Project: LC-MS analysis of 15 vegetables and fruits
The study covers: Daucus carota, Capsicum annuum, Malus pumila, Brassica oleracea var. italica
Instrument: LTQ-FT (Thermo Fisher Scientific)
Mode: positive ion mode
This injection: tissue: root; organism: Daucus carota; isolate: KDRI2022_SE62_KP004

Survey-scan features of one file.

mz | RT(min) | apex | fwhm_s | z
640.290 | 65.35 | 2.0e4 | 25 | -
920.256 | 65.42 | 2.3e4 | 31 | 1
568.265 | 65.48 | 6.2e3 | 19 | -
964.827 | 65.55 | 1.2e4 | 90 | -
962.241 | 65.55 | 1.1e4 | 210 | -
610.565 | 65.60 | 9.6e3 | 520 | -
378.252 | 65.60 | 3.2e3 | 51 | -
839.158 | 65.65 | 5.8e3 | 77 | -
236.092 | 65.65 | 2.9e3 | 18 | -
920.252 | 65.78 | 2.3e4 | 476 | -
843.094 | 65.78 | 1.3e4 | 284 | -
397.225 | 65.78 | 5.3e3 | 32 | -
751.764 | 65.78 | 5.1e3 | 18 | -
392.283 | 65.78 | 4.6e3 | 102 | -
889.237 | 65.84 | 6.4e3 | 238 | -
670.710 | 65.84 | 6.2e3 | 110 | -
383.259 | 65.84 | 4.7e3 | 107 | -
215.128 | 65.84 | 4.6e3 | 51 | -
608.263 | 65.92 | 7.7e4 | 17 | 1
228.268 | 65.92 | 9.7e3 | 26 | -
380.226 | 65.92 | 3.9e3 | 46 | -
846.071 | 66.00 | 5.9e3 | 78 | -
145.049 | 66.00 | 5.2e3 | 53 | -
343.295 | 66.13 | 1.0e4 | 17 | -
396.183 | 66.13 | 5.7e3 | 17 | -
380.189 | 66.21 | 3.1e4 | 34 | 1
323.128 | 66.21 | 1.2e4 | 21 | -
613.688 | 66.21 | 7.5e3 | 63 | -
411.197 | 66.21 | 4.4e3 | 55 | -
413.213 | 66.21 | 2.8e3 | 16 | -
371.227 | 66.27 | 3.2e3 | 72 | -
581.152 | 66.41 | 6.7e3 | 84 | -
236.092 | 66.47 | 3.4e3 | 110 | -
539.226 | 66.53 | 4.0e4 | 22 | 1
1124.104 | 66.53 | 6.5e3 | 99 | -
675.748 | 66.59 | 1.7e4 | 22 | -
748.640 | 66.59 | 1.2e4 | 101 | -
436.253 | 66.59 | 6.4e3 | 41 | -
378.247 | 66.59 | 3.7e3 | 174 | -
279.159 | 66.59 | 3.4e3 | 15 | -
